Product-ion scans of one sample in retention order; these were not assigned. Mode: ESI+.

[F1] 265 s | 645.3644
pk 133.085 43; pk 215.082 39; pk 266.125 40; pk 309.172 47; pk 309.200 40; pk 405.203 44; pk 417.154 57; pk 481.272 40; pk 491.173 40; pk 514.144 39; pk 514.311 40; pk 599.727 43; pk 619.219 42; pk 643.282 100

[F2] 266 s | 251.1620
pk 125.001 8; pk 147.079 6; pk 157.102 12; pk 181.014 8; pk 207.150 8; pk 214.064 6; pk 217.153 12; pk 235.132 10; pk 245.954 6; pk 247.020 4; pk 247.855 4; pk 249.150 16; pk 251.161 100

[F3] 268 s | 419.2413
pk 123.079 64; pk 173.101 64; pk 181.047 62; pk 203.107 65; pk 227.138 62; pk 275.166 58; pk 293.170 59; pk 308.147 60; pk 357.202 64; pk 363.121 72; pk 380.136 74; pk 404.252 58; pk 417.163 57; pk 419.236 100

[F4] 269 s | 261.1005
pk 165.178 86; pk 175.996 78; pk 189.161 82; pk 203.090 100; pk 203.212 90; pk 224.044 71; pk 231.033 65; pk 232.102 80; pk 239.116 69; pk 252.091 82; pk 259.088 88

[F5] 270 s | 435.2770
pk 124.075 21; pk 202.954 18; pk 245.146 18; pk 298.116 18; pk 318.185 18; pk 321.167 17; pk 366.188 17; pk 397.188 19; pk 417.123 17; pk 417.264 39; pk 429.353 17; pk 433.151 19; pk 433.220 100; pk 433.257 50

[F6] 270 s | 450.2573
pk 91.074 76; pk 111.046 93; pk 112.988 68; pk 161.091 80; pk 212.103 80; pk 266.106 70; pk 301.178 80; pk 335.178 92; pk 371.187 79; pk 391.208 72; pk 434.258 76; pk 444.127 79; pk 447.051 100; pk 447.229 100

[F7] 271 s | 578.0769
pk 141.113 26; pk 233.803 42; pk 243.145 29; pk 261.107 52; pk 276.088 28; pk 287.831 28; pk 298.161 27; pk 323.087 30; pk 337.102 100; pk 562.071 33; pk 572.552 34; pk 575.069 33; pk 576.526 33; pk 576.569 29

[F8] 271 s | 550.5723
pk 177.057 100; pk 215.111 80; pk 221.169 85; pk 287.163 88; pk 308.347 82; pk 311.220 98; pk 315.154 85; pk 341.144 85; pk 419.659 78; pk 428.257 88; pk 492.277 82; pk 533.310 82; pk 547.300 85; pk 548.694 83

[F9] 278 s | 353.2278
pk 149.099 13; pk 155.105 13; pk 199.091 16; pk 223.124 16; pk 295.137 14; pk 297.213 17; pk 316.869 12; pk 334.981 12; pk 336.243 13; pk 349.075 12; pk 351.166 13; pk 351.209 23; pk 351.250 13; pk 353.231 100

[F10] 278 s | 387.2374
pk 167.069 74; pk 199.125 66; pk 209.053 70; pk 213.081 62; pk 223.091 74; pk 227.069 61; pk 227.099 72; pk 227.132 62; pk 291.017 62; pk 317.082 62; pk 339.125 73; pk 343.231 64; pk 369.237 80; pk 385.217 100

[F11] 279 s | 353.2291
pk 123.042 17; pk 131.093 19; pk 135.114 20; pk 160.084 18; pk 169.017 16; pk 179.073 17; pk 189.118 14; pk 207.075 17; pk 240.093 14; pk 287.079 17; pk 294.187 16; pk 347.173 19; pk 351.209 19; pk 353.231 100

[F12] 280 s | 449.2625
pk 121.063 54; pk 189.131 53; pk 195.031 52; pk 210.047 56; pk 235.125 57; pk 247.123 61; pk 259.158 54; pk 313.030 68; pk 365.122 51; pk 421.169 52; pk 429.209 59; pk 429.250 51; pk 446.059 63; pk 447.235 100

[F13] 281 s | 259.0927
pk 91.057 27; pk 124.004 20; pk 125.015 24; pk 135.030 35; pk 135.118 37; pk 155.110 27; pk 163.876 33; pk 170.955 20; pk 192.955 25; pk 204.241 24; pk 219.217 22; pk 230.141 27; pk 249.095 28; pk 259.093 100

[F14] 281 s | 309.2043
pk 139.078 50; pk 171.101 40; pk 187.051 50; pk 187.070 40; pk 191.118 45; pk 199.136 60; pk 235.126 41; pk 241.143 72; pk 247.160 45; pk 283.170 58; pk 293.150 38; pk 307.147 42; pk 307.195 89; pk 309.204 100

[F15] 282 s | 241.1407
pk 99.048 17; pk 105.031 17; pk 111.092 12; pk 125.133 12; pk 138.077 20; pk 139.075 12; pk 163.077 45; pk 165.081 15; pk 189.014 14; pk 192.060 13; pk 221.092 12; pk 221.137 12; pk 223.213 15; pk 241.141 100

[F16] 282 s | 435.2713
pk 93.071 27; pk 175.112 24; pk 190.126 29; pk 209.073 23; pk 226.080 24; pk 241.106 30; pk 246.076 25; pk 310.942 23; pk 396.372 28; pk 399.242 23; pk 415.235 24; pk 417.262 23; pk 433.262 79; pk 435.273 100

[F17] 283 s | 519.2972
pk 145.101 32; pk 151.110 32; pk 282.140 32; pk 293.082 39; pk 297.154 39; pk 303.109 33; pk 309.081 35; pk 329.868 34; pk 356.187 37; pk 387.201 34; pk 430.480 33; pk 517.288 68; pk 517.320 59; pk 519.292 100

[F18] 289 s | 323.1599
pk 107.084 40; pk 109.062 45; pk 167.110 45; pk 168.999 42; pk 187.032 40; pk 203.105 43; pk 247.092 42; pk 249.070 55; pk 265.179 47; pk 281.114 65; pk 283.134 50; pk 321.158 41; pk 321.207 42; pk 323.159 100

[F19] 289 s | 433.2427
pk 176.083 26; pk 199.074 25; pk 227.128 65; pk 245.134 45; pk 246.140 43; pk 268.074 24; pk 275.179 25; pk 355.733 25; pk 391.083 29; pk 392.214 27; pk 397.215 35; pk 415.233 100; pk 430.249 26; pk 431.244 36

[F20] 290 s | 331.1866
pk 108.089 36; pk 161.804 45; pk 177.012 32; pk 177.089 100; pk 185.056 35; pk 185.113 32; pk 195.095 52; pk 225.103 29; pk 261.097 33; pk 275.156 33; pk 276.200 30; pk 294.235 29; pk 295.243 34; pk 306.082 45

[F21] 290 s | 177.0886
pk 92.950 35; pk 97.969 30; pk 109.097 32; pk 120.848 27; pk 149.052 19; pk 150.165 18; pk 151.120 28; pk 158.001 7; pk 158.115 69; pk 175.113 25; pk 177.085 100

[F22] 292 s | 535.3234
pk 117.073 21; pk 121.107 22; pk 224.103 21; pk 251.141 20; pk 257.157 20; pk 295.151 21; pk 301.206 20; pk 401.695 22; pk 405.173 22; pk 459.275 24; pk 476.269 22; pk 515.268 21; pk 533.298 30; pk 535.323 100

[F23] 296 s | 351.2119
pk 80.042 20; pk 119.080 24; pk 120.916 20; pk 169.035 27; pk 211.095 27; pk 216.995 25; pk 221.116 24; pk 233.225 21; pk 253.128 23; pk 261.068 22; pk 303.199 27; pk 306.204 23; pk 349.205 55; pk 351.212 100

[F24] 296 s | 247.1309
pk 87.970 15; pk 122.962 6; pk 125.099 15; pk 135.051 8; pk 135.102 11; pk 136.055 11; pk 192.000 15; pk 207.141 24; pk 230.060 14; pk 232.120 16; pk 247.133 100

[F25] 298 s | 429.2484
pk 107.088 74; pk 123.040 71; pk 174.105 95; pk 184.858 84; pk 197.035 71; pk 242.092 92; pk 265.191 72; pk 275.142 89; pk 276.132 72; pk 285.176 82; pk 351.242 72; pk 395.694 79; pk 401.236 80; pk 427.223 100

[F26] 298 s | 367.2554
pk 129.929 18; pk 163.110 18; pk 209.108 16; pk 226.219 16; pk 234.101 16; pk 246.922 16; pk 249.280 15; pk 291.170 24; pk 324.081 16; pk 334.180 18; pk 361.745 20; pk 365.136 100; pk 365.191 44; pk 367.255 65

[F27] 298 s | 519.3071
pk 90.918 55; pk 196.030 54; pk 249.110 53; pk 309.158 57; pk 405.674 56; pk 405.718 69; pk 423.259 49; pk 444.349 52; pk 462.248 53; pk 489.979 65; pk 503.334 67; pk 517.291 100; pk 517.351 93; pk 517.729 49

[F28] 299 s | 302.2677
pk 197.138 16; pk 226.209 16; pk 227.219 19; pk 229.224 23; pk 236.234 34; pk 237.233 20; pk 240.108 19; pk 254.254 20; pk 263.131 16; pk 264.231 18; pk 266.245 100; pk 267.246 23; pk 284.268 29; pk 288.869 18

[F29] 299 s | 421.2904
pk 169.887 38; pk 173.133 34; pk 195.090 34; pk 207.041 39; pk 207.092 42; pk 283.009 38; pk 311.135 47; pk 351.332 36; pk 385.192 35; pk 401.156 36; pk 403.233 38; pk 418.156 41; pk 418.877 35; pk 421.294 100

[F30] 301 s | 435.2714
pk 114.953 18; pk 209.111 17; pk 227.141 16; pk 261.136 16; pk 306.204 16; pk 310.682 24; pk 321.178 13; pk 369.195 13; pk 417.314 14; pk 418.257 15; pk 419.243 14; pk 433.219 16; pk 433.262 56; pk 435.271 100

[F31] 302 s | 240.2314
pk 105.032 29; pk 111.117 19; pk 117.062 15; pk 142.830 23; pk 149.096 14; pk 163.075 16; pk 164.079 22; pk 167.100 15; pk 196.072 16; pk 207.121 16; pk 221.110 19; pk 238.153 13; pk 238.179 13; pk 240.232 100

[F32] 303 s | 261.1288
pk 111.081 100; pk 123.117 67; pk 128.118 67; pk 141.129 78; pk 159.098 76; pk 200.004 71; pk 213.188 100; pk 215.058 61; pk 225.207 61; pk 241.235 82; pk 258.947 49

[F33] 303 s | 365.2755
pk 167.071 13; pk 171.862 10; pk 207.109 10; pk 208.104 10; pk 240.234 10; pk 302.278 9; pk 327.713 9; pk 329.203 9; pk 331.200 10; pk 341.335 8; pk 363.170 10; pk 363.210 9; pk 363.238 8; pk 365.277 100

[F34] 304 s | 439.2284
pk 121.104 26; pk 155.095 30; pk 165.058 25; pk 191.113 33; pk 261.100 31; pk 267.126 27; pk 275.195 35; pk 321.249 41; pk 397.129 26; pk 399.106 25; pk 429.716 30; pk 437.000 26; pk 437.240 27; pk 439.231 100

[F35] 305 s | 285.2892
pk 137.134 12; pk 149.055 13; pk 152.899 21; pk 162.128 6; pk 239.120 13; pk 240.233 55; pk 243.227 12; pk 249.186 13; pk 251.311 12; pk 254.083 11; pk 260.076 9; pk 261.104 13; pk 283.070 6; pk 285.288 100

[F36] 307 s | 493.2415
pk 93.069 45; pk 154.107 52; pk 205.957 35; pk 270.095 34; pk 276.160 32; pk 305.126 35; pk 329.706 32; pk 430.298 38; pk 470.868 38; pk 476.947 35; pk 490.724 35; pk 491.213 41; pk 491.288 50; pk 493.241 100

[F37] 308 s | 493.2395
pk 99.048 39; pk 106.979 31; pk 151.108 31; pk 158.966 34; pk 225.171 38; pk 237.148 30; pk 272.032 34; pk 298.129 32; pk 339.136 34; pk 345.196 36; pk 395.275 35; pk 443.309 32; pk 491.254 100; pk 491.308 36

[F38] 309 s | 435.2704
pk 113.058 17; pk 143.111 19; pk 150.028 17; pk 204.898 20; pk 216.210 17; pk 221.116 18; pk 225.109 17; pk 245.134 17; pk 365.183 24; pk 400.109 18; pk 415.291 30; pk 433.205 24; pk 433.253 74; pk 435.268 100

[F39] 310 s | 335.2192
pk 149.099 20; pk 205.894 21; pk 211.089 16; pk 216.052 16; pk 216.945 22; pk 221.225 22; pk 238.182 19; pk 257.268 16; pk 267.052 16; pk 298.284 19; pk 303.189 15; pk 316.281 17; pk 333.205 27; pk 335.218 100

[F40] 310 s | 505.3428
pk 111.083 73; pk 123.048 80; pk 165.094 73; pk 166.090 84; pk 280.087 73; pk 305.181 79; pk 311.195 100; pk 321.167 73; pk 328.251 75; pk 366.169 95; pk 462.214 84; pk 479.558 70; pk 483.121 70; pk 503.288 91

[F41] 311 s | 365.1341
pk 123.084 18; pk 133.099 14; pk 159.071 15; pk 171.114 11; pk 208.099 15; pk 209.042 13; pk 213.180 14; pk 230.202 10; pk 245.003 14; pk 262.099 17; pk 327.228 12; pk 355.696 13; pk 363.149 13; pk 365.133 100

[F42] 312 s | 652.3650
pk 223.133 19; pk 237.154 20; pk 258.189 24; pk 293.133 23; pk 335.213 24; pk 356.958 21; pk 380.249 19; pk 395.200 20; pk 475.245 19; pk 615.762 20; pk 649.343 31; pk 650.282 23; pk 650.384 29; pk 652.366 100

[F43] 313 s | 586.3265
pk 226.955 44; pk 279.112 41; pk 312.077 42; pk 331.189 41; pk 442.263 39; pk 448.189 39; pk 503.223 56; pk 516.860 40; pk 535.326 37; pk 575.848 42; pk 583.326 81; pk 583.854 68; pk 584.279 40; pk 586.328 100

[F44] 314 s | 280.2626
pk 109.027 20; pk 149.919 19; pk 160.836 21; pk 188.120 21; pk 192.019 23; pk 194.082 22; pk 206.085 25; pk 206.903 22; pk 235.160 29; pk 260.214 23; pk 262.253 25; pk 263.166 23; pk 278.255 19; pk 280.265 100

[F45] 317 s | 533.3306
pk 175.121 45; pk 279.096 39; pk 303.193 49; pk 317.196 39; pk 360.252 39; pk 369.213 39; pk 432.991 43; pk 436.273 47; pk 515.353 39; pk 530.618 100; pk 530.772 40; pk 530.953 54; pk 531.289 57; pk 531.657 53

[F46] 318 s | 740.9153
pk 108.036 13; pk 335.102 16; pk 365.138 13; pk 387.142 13; pk 616.177 14; pk 660.278 12; pk 671.289 13; pk 737.399 15; pk 737.447 13; pk 737.943 31; pk 738.361 20; pk 738.436 17; pk 738.938 16; pk 740.922 100

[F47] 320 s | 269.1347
pk 93.016 12; pk 117.069 17; pk 143.998 16; pk 167.133 21; pk 176.977 13; pk 182.028 7; pk 207.115 17; pk 226.039 19; pk 232.755 21; pk 254.244 27; pk 262.940 19; pk 267.158 18; pk 269.135 100

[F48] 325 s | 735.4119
pk 195.098 14; pk 287.092 11; pk 335.222 11; pk 342.163 11; pk 368.183 13; pk 444.274 13; pk 489.270 12; pk 517.286 11; pk 651.282 12; pk 663.422 13; pk 672.415 11; pk 733.411 17; pk 733.906 11; pk 735.411 100

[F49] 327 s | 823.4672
pk 131.091 12; pk 139.080 13; pk 158.911 13; pk 162.007 13; pk 189.120 12; pk 388.145 12; pk 402.274 11; pk 586.721 12; pk 608.322 11; pk 636.575 17; pk 742.927 12; pk 761.755 12; pk 814.898 13; pk 823.472 100

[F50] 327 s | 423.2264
pk 91.068 11; pk 97.876 10; pk 115.056 10; pk 129.066 10; pk 183.139 11; pk 249.161 11; pk 360.191 11; pk 375.251 14; pk 399.246 10; pk 405.141 11; pk 412.748 18; pk 421.211 14; pk 421.260 19; pk 423.225 100

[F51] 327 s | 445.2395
pk 126.083 14; pk 135.049 11; pk 171.140 11; pk 247.142 10; pk 253.081 13; pk 326.177 10; pk 415.231 13; pk 419.256 12; pk 434.192 15; pk 434.246 13; pk 434.753 12; pk 443.203 16; pk 443.238 10; pk 445.242 100

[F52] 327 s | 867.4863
pk 167.074 21; pk 188.090 16; pk 293.075 18; pk 353.196 19; pk 526.265 19; pk 541.232 18; pk 647.397 17; pk 696.815 20; pk 707.458 18; pk 773.423 16; pk 820.173 21; pk 837.437 17; pk 864.235 22; pk 867.493 100

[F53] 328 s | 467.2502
pk 171.140 19; pk 196.125 13; pk 228.210 16; pk 247.104 14; pk 325.157 13; pk 336.144 14; pk 347.808 14; pk 372.081 13; pk 410.193 15; pk 451.261 14; pk 456.761 14; pk 464.315 15; pk 464.763 28; pk 467.255 100

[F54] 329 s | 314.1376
pk 116.025 65; pk 149.062 100; pk 149.137 70; pk 153.133 61; pk 156.110 64; pk 201.048 61; pk 221.158 61; pk 235.832 64; pk 246.107 66; pk 254.253 90; pk 275.143 74; pk 280.247 67; pk 282.116 67; pk 294.122 66

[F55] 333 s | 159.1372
pk 103.073 54; pk 117.099 36; pk 143.078 44; pk 159.139 100

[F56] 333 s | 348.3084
pk 111.918 90; pk 123.060 100; pk 183.106 67; pk 201.147 67; pk 218.111 85; pk 261.184 87; pk 276.273 94; pk 281.178 90; pk 291.194 83; pk 294.279 87; pk 307.163 75; pk 307.262 85; pk 329.070 67; pk 348.309 81

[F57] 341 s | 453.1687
pk 181.092 24; pk 214.172 30; pk 219.140 26; pk 226.074 22; pk 315.150 26; pk 361.140 23; pk 365.126 29; pk 365.191 23; pk 369.823 31; pk 377.769 31; pk 413.241 29; pk 421.185 28; pk 451.256 22; pk 453.170 100

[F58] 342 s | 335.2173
pk 109.064 16; pk 121.102 19; pk 155.075 18; pk 179.099 16; pk 242.120 17; pk 243.097 12; pk 253.103 12; pk 254.251 13; pk 277.147 15; pk 289.221 14; pk 297.700 13; pk 300.126 13; pk 333.208 21; pk 335.216 100

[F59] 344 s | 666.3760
pk 134.973 65; pk 177.123 59; pk 187.147 59; pk 325.207 58; pk 349.261 63; pk 351.276 59; pk 375.209 72; pk 468.323 70; pk 545.826 68; pk 578.626 60; pk 655.362 65; pk 663.358 69; pk 664.863 70; pk 666.375 100

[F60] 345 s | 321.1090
pk 115.056 14; pk 119.048 13; pk 129.072 14; pk 133.065 15; pk 134.072 15; pk 151.081 26; pk 155.077 16; pk 179.171 13; pk 189.137 14; pk 243.824 18; pk 265.146 15; pk 281.114 24; pk 319.191 14; pk 321.106 100

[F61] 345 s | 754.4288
pk 130.049 16; pk 199.167 26; pk 213.095 17; pk 227.114 16; pk 239.135 16; pk 369.815 16; pk 437.195 19; pk 750.448 16; pk 751.393 19; pk 751.930 50; pk 752.404 30; pk 752.446 28; pk 752.658 19; pk 754.431 100

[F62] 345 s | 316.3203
pk 105.036 21; pk 125.057 28; pk 140.966 23; pk 149.057 25; pk 171.096 25; pk 174.035 31; pk 219.211 28; pk 223.051 26; pk 225.037 23; pk 241.038 29; pk 269.134 29; pk 276.107 25; pk 314.274 26; pk 316.316 100

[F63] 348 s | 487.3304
pk 112.152 70; pk 153.094 69; pk 190.140 75; pk 222.109 77; pk 243.094 70; pk 248.153 100; pk 336.159 80; pk 353.151 78; pk 378.206 69; pk 409.222 72; pk 445.924 72; pk 467.290 81; pk 478.787 81; pk 485.284 97

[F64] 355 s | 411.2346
pk 123.960 85; pk 131.073 51; pk 163.154 63; pk 177.152 59; pk 223.172 47; pk 234.851 50; pk 275.209 72; pk 307.142 51; pk 320.187 75; pk 337.119 50; pk 348.157 59; pk 377.274 49; pk 388.706 72; pk 409.206 100

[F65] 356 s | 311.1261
pk 139.110 21; pk 142.939 33; pk 155.144 18; pk 163.143 20; pk 245.065 21; pk 249.214 17; pk 251.175 18; pk 274.193 21; pk 275.222 24; pk 293.207 40; pk 293.249 18; pk 294.214 18; pk 295.229 17; pk 311.126 100

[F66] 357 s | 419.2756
pk 149.018 25; pk 192.071 19; pk 254.117 23; pk 258.272 25; pk 275.172 19; pk 355.125 20; pk 370.321 25; pk 387.247 24; pk 390.851 24; pk 401.125 22; pk 414.165 20; pk 417.227 23; pk 417.267 31; pk 419.273 100

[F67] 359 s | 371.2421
pk 98.105 13; pk 109.099 31; pk 127.110 14; pk 171.109 20; pk 189.112 16; pk 225.114 15; pk 235.202 16; pk 255.226 14; pk 261.120 23; pk 353.225 15; pk 354.296 16; pk 355.699 18; pk 369.251 13; pk 371.242 100

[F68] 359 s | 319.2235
pk 107.037 42; pk 111.123 45; pk 119.085 35; pk 137.090 35; pk 151.064 30; pk 198.858 30; pk 257.198 40; pk 263.250 45; pk 272.048 36; pk 301.207 40; pk 304.163 33; pk 311.071 41; pk 317.170 31; pk 319.224 100

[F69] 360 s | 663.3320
pk 241.115 38; pk 317.163 38; pk 349.149 37; pk 354.180 36; pk 435.237 40; pk 456.331 48; pk 477.264 42; pk 600.048 48; pk 607.407 38; pk 608.331 37; pk 612.279 45; pk 661.346 45; pk 661.459 45; pk 663.341 100

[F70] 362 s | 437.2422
pk 169.046 17; pk 219.061 20; pk 221.155 18; pk 237.114 23; pk 293.120 16; pk 355.140 17; pk 367.355 19; pk 392.143 17; pk 393.181 22; pk 393.244 18; pk 413.109 20; pk 427.265 19; pk 434.773 17; pk 437.246 100

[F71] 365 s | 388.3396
pk 132.105 12; pk 153.123 13; pk 205.061 11; pk 213.046 11; pk 269.249 44; pk 279.197 12; pk 307.135 12; pk 312.133 13; pk 345.240 12; pk 373.091 13; pk 378.679 12; pk 382.714 17; pk 386.326 15; pk 388.340 100

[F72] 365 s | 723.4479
pk 147.079 94; pk 163.108 91; pk 173.033 100; pk 221.131 96; pk 225.156 98; pk 233.069 91; pk 335.254 96; pk 352.205 91; pk 438.503 94; pk 477.234 92; pk 636.389 98; pk 685.450 94; pk 720.231 94; pk 721.400 94

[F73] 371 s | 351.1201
pk 107.088 7; pk 151.081 7; pk 181.087 6; pk 236.128 5; pk 237.111 5; pk 256.254 6; pk 262.137 6; pk 273.175 5; pk 298.147 6; pk 316.250 6; pk 335.244 6; pk 349.193 17; pk 349.237 7; pk 351.120 100

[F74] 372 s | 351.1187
pk 125.003 11; pk 222.197 10; pk 243.094 10; pk 263.182 10; pk 278.215 11; pk 302.288 11; pk 311.124 8; pk 311.999 10; pk 313.178 12; pk 332.262 9; pk 333.202 16; pk 349.194 4; pk 349.231 8; pk 351.118 100

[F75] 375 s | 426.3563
pk 121.102 28; pk 172.087 29; pk 207.135 31; pk 260.150 30; pk 308.297 100; pk 309.290 47; pk 357.137 27; pk 375.143 31; pk 389.161 29; pk 393.269 33; pk 408.192 34; pk 422.420 29; pk 424.222 36; pk 424.251 49

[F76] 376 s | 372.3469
pk 139.115 52; pk 158.938 31; pk 168.994 37; pk 177.107 31; pk 182.122 29; pk 223.832 37; pk 253.215 100; pk 254.223 84; pk 292.265 34; pk 333.181 26; pk 335.266 28; pk 337.134 29; pk 337.331 29; pk 356.270 28

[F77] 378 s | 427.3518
pk 91.055 24; pk 107.041 25; pk 109.099 26; pk 112.074 31; pk 118.032 26; pk 150.026 26; pk 225.156 29; pk 259.158 26; pk 261.173 28; pk 291.218 24; pk 308.295 44; pk 348.146 26; pk 382.106 30; pk 427.353 100

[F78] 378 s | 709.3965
pk 110.104 60; pk 129.073 58; pk 155.080 60; pk 165.094 55; pk 274.180 64; pk 365.138 89; pk 444.060 69; pk 532.153 57; pk 551.265 70; pk 644.346 59; pk 689.427 60; pk 706.292 57; pk 706.429 75; pk 707.392 100

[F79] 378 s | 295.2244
pk 124.137 28; pk 127.113 24; pk 160.137 30; pk 194.859 23; pk 217.159 24; pk 226.946 25; pk 227.132 34; pk 277.218 34; pk 279.159 24; pk 279.228 33; pk 285.187 40; pk 293.164 40; pk 293.210 32; pk 295.222 100

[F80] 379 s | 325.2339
pk 105.063 77; pk 168.138 66; pk 185.151 68; pk 223.163 77; pk 264.236 82; pk 277.227 82; pk 282.290 73; pk 285.274 79; pk 286.294 64; pk 302.278 95; pk 304.292 80; pk 309.235 73; pk 323.208 66; pk 325.233 100

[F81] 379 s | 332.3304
pk 119.078 21; pk 171.140 15; pk 193.154 17; pk 253.220 31; pk 254.203 22; pk 254.226 18; pk 275.041 19; pk 284.176 17; pk 287.278 19; pk 289.130 18; pk 310.151 21; pk 314.215 21; pk 319.163 18; pk 332.331 100

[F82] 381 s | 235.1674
pk 75.916 20; pk 137.060 21; pk 176.044 19; pk 179.110 22; pk 226.919 23; pk 230.009 18; pk 233.073 42; pk 235.171 100

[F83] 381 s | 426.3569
pk 192.149 34; pk 195.093 41; pk 197.111 40; pk 209.122 38; pk 223.029 41; pk 227.189 41; pk 244.017 36; pk 253.278 36; pk 307.268 33; pk 322.312 94; pk 323.311 36; pk 324.167 34; pk 424.772 45; pk 426.359 100

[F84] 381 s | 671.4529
pk 142.096 49; pk 213.110 42; pk 237.148 58; pk 245.150 47; pk 297.175 48; pk 305.168 44; pk 355.151 52; pk 373.092 46; pk 379.249 51; pk 653.378 49; pk 655.425 71; pk 668.430 100; pk 669.380 87; pk 669.416 91

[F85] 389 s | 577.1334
pk 135.128 25; pk 165.097 25; pk 220.998 26; pk 282.250 25; pk 297.254 25; pk 319.212 29; pk 331.200 27; pk 365.131 100; pk 366.152 30; pk 399.176 39; pk 421.271 27; pk 519.279 30; pk 566.287 32; pk 573.162 25

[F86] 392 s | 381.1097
pk 233.998 14; pk 290.149 15; pk 295.267 19; pk 298.047 6; pk 316.006 12; pk 333.279 23; pk 333.304 9; pk 338.312 19; pk 366.066 20; pk 374.138 18; pk 379.152 22; pk 379.248 20; pk 381.110 100

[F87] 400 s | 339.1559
pk 111.115 18; pk 116.106 19; pk 142.937 20; pk 147.117 14; pk 158.983 13; pk 183.131 15; pk 199.110 18; pk 221.108 13; pk 225.258 13; pk 259.748 15; pk 337.106 62; pk 337.233 12; pk 337.331 13; pk 339.157 100

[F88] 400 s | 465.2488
pk 121.100 10; pk 157.101 13; pk 177.115 9; pk 199.094 10; pk 222.981 8; pk 244.956 8; pk 259.011 8; pk 385.115 9; pk 385.290 100; pk 386.299 22; pk 401.164 9; pk 404.148 12; pk 431.264 10; pk 432.255 9

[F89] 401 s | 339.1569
pk 84.066 12; pk 98.962 12; pk 100.072 12; pk 122.971 13; pk 142.938 13; pk 156.083 14; pk 206.231 15; pk 210.188 11; pk 253.857 10; pk 301.139 12; pk 323.250 13; pk 324.331 13; pk 337.106 29; pk 339.152 100

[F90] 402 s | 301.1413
pk 122.011 7; pk 125.097 8; pk 147.189 8; pk 178.120 7; pk 197.200 6; pk 239.138 9; pk 241.241 7; pk 245.077 13; pk 253.116 7; pk 259.008 8; pk 265.249 6; pk 281.721 6; pk 285.267 8; pk 301.142 100

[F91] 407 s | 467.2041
pk 238.218 15; pk 280.210 17; pk 293.256 16; pk 355.072 20; pk 369.295 16; pk 371.187 18; pk 384.156 15; pk 401.129 19; pk 420.161 17; pk 429.337 15; pk 464.301 15; pk 465.248 18; pk 465.317 16; pk 467.199 100

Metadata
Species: Homo sapiens
MS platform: maXis
Run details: method: electrospray ionization (positive), C18 reverse phase, maXis Impact; extract: ethanol-water (1:1); material: skin swab; clinical group: healthy
Study: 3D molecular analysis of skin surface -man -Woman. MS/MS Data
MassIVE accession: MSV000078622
